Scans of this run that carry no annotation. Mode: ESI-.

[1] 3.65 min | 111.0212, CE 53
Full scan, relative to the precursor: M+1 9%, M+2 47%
79.958: 99, 91.992: 51, 111.022: 100

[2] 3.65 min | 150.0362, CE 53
50.523: 69, 52.157: 64, 60.590: 66, 62.345: 77, 64.530: 61, 79.360: 82, 87.305: 71, 91.992: 87, 106.006: 100, 125.461: 67

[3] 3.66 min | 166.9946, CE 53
60.087: 20, 68.996: 100, 71.966: 27, 80.966: 47, 91.992: 43, 102.114: 27

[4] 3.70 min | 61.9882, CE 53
61.988: 100

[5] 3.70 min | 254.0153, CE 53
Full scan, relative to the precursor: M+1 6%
59.930: 7, 61.988: 100, 67.002: 7, 91.989: 12

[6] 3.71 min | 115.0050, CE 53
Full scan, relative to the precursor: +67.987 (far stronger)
59.564: 69, 89.623: 74, 91.991: 100, 94.832: 80

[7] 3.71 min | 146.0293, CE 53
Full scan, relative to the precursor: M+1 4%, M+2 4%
50.539: 76, 52.961: 73, 60.705: 100, 65.405: 92, 82.453: 86

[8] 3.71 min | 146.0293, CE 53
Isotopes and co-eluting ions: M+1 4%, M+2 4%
52.711: 73, 66.134: 76, 68.148: 98, 91.993: 97, 105.070: 92, 111.341: 88, 116.777: 100

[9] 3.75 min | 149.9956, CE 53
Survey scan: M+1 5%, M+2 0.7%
83.950: 19, 102.033: 20, 106.006: 41, 120.980: 20, 149.996: 100

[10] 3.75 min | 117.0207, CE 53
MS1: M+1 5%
73.030: 100, 99.010: 5, 117.021: 20

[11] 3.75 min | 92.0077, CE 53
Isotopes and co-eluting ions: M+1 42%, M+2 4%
53.908: 83, 61.043: 95, 67.008: 100

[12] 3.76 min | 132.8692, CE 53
52.019: 6, 68.996: 78, 91.989: 22, 91.995: 13, 112.987: 12, 115.067: 7, 132.869: 100

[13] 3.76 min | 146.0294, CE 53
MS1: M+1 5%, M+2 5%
54.895: 25, 65.043: 22, 91.993: 100, 129.021: 27

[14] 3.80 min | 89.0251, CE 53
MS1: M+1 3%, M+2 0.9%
56.915: 1, 62.905: 1, 71.014: 2, 82.107: 1, 87.009: 2, 89.025: 100

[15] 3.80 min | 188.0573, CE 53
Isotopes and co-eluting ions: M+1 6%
58.030: 43, 89.004: 42, 91.992: 71, 102.058: 100, 128.037: 99, 129.061: 44, 141.895: 50

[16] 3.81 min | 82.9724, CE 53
57.692: 89, 60.552: 100, 62.817: 77

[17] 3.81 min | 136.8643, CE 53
54.007: 22, 54.483: 18, 71.813: 21, 75.218: 24, 90.495: 21, 96.570: 22, 97.668: 21, 136.864: 100

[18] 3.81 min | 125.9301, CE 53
66.687: 33, 91.992: 50, 93.927: 35, 125.930: 100

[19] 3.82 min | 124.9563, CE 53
51.791: 12, 57.859: 14, 63.837: 12, 70.271: 12, 79.958: 14, 87.605: 12, 91.989: 15, 96.961: 100, 106.461: 13

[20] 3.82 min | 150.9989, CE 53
54.451: 32, 83.702: 37, 91.988: 97, 91.994: 100, 129.187: 42

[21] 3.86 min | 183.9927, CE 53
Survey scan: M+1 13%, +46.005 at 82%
56.023: 6, 68.996: 100, 69.999: 49, 91.991: 6, 95.935: 7, 105.884: 7, 112.987: 8, 113.990: 23

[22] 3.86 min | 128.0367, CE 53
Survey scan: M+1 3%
78.079: 25, 85.864: 24, 93.982: 25, 110.107: 25, 128.037: 100

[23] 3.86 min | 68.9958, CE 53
50.778: 87, 52.219: 86, 53.468: 100, 61.477: 89, 66.467: 85

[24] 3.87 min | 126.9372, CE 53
71.968: 16, 82.947: 100, 114.929: 19

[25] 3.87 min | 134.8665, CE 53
79.081: 9, 89.025: 10, 91.988: 20, 91.994: 24, 92.027: 17, 134.867: 100

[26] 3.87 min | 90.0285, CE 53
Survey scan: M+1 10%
50.208: 27, 65.425: 25, 66.227: 31, 78.165: 26, 78.583: 27, 90.029: 100

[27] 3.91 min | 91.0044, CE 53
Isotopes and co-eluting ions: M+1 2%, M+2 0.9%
56.944: 88, 63.963: 99, 76.132: 100

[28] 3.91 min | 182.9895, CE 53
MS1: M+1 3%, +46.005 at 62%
68.996: 100, 112.987: 26

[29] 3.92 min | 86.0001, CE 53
58.879: 9, 60.071: 8, 67.365: 7, 76.117: 7, 76.168: 8, 86.000: 100

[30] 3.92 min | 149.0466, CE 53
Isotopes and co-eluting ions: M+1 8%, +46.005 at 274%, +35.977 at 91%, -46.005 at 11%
59.014: 77, 69.074: 41, 71.014: 100, 81.081: 45, 89.068: 49, 91.992: 85, 92.973: 43

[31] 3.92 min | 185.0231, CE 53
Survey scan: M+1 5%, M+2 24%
60.344: 16, 62.103: 14, 68.996: 60, 77.488: 15, 84.591: 16, 91.993: 100, 136.688: 16, 143.779: 17, 147.293: 18, 180.221: 18

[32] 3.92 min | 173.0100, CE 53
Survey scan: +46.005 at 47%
51.290: 42, 55.721: 34, 56.556: 33, 60.767: 36, 77.502: 56, 81.199: 43, 83.564: 44, 91.992: 100, 100.534: 42, 114.407: 44, 134.859: 41, 136.712: 50

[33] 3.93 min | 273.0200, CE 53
68.996: 100, 89.025: 42, 91.988: 53, 91.993: 65

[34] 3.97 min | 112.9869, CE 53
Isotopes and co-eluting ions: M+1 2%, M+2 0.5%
68.996: 100, 112.987: 4

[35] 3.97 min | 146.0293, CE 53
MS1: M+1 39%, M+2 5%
62.017: 64, 64.322: 64, 65.514: 64, 65.673: 63, 69.407: 81, 75.679: 82, 91.993: 100, 96.827: 78, 120.625: 73, 124.587: 76, 127.058: 70, 142.752: 83

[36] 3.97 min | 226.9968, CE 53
50.024: 65, 71.925: 82, 91.992: 100, 169.844: 88, 211.176: 76

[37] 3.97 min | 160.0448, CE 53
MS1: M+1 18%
69.509: 91, 80.928: 69, 85.422: 90, 86.715: 92, 91.991: 100, 100.499: 88, 110.418: 77, 133.682: 87, 145.842: 89, 153.213: 87

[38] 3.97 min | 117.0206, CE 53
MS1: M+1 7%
53.452: 43, 63.149: 47, 64.856: 50, 77.110: 55, 91.993: 100, 95.626: 54

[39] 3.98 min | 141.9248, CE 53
56.329: 41, 59.594: 41, 69.318: 44, 70.978: 58, 85.741: 44, 91.991: 100, 99.927: 77, 127.434: 46

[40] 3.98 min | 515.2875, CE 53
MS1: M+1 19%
63.082: 15, 75.997: 15, 79.958: 93, 81.954: 19, 91.993: 58, 129.034: 16, 176.922: 19, 278.692: 21, 407.280: 30, 515.284: 100

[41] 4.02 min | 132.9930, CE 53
68.996: 100, 69.922: 9, 112.987: 11, 128.137: 11, 131.067: 11

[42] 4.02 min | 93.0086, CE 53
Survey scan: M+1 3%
57.148: 25, 64.181: 23, 65.015: 96, 65.999: 27, 68.281: 23, 72.770: 23, 93.011: 100

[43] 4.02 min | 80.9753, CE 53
60.746: 83, 63.853: 100

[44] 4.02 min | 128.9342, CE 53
84.944: 100, 91.992: 35, 104.988: 23, 127.152: 26

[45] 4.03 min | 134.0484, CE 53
55.900: 38, 60.084: 36, 75.968: 46, 91.992: 49, 120.871: 41, 134.049: 100

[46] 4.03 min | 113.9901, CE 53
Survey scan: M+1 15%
56.441: 46, 60.007: 40, 70.000: 51, 80.756: 44, 83.517: 45, 91.991: 100, 98.326: 47, 101.344: 58

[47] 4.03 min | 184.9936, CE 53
67.963: 42, 68.933: 32, 68.996: 100, 91.990: 71, 139.964: 35

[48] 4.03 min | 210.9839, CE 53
74.022: 95, 74.957: 75, 91.990: 100, 116.837: 75

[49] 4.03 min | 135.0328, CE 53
55.017: 51, 65.015: 51, 89.025: 73, 92.026: 100, 135.032: 60

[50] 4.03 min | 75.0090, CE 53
53.581: 17, 55.305: 16, 60.232: 20, 67.756: 19, 75.009: 100

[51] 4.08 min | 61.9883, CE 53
61.988: 100

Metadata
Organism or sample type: Mus musculus
MS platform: Thermo Q Exactive Orbitrap
Material: duodenum intestinal content
Treatment: vehicle (saline)
Time: 4 h after injection
Sample: treatment group: Vehicle; sample source: Intestinal content; chromatography: HILIC; Merck SeQuant ZIC-HILIC (150 x 2.1 mm, 5 µm)
Dataset: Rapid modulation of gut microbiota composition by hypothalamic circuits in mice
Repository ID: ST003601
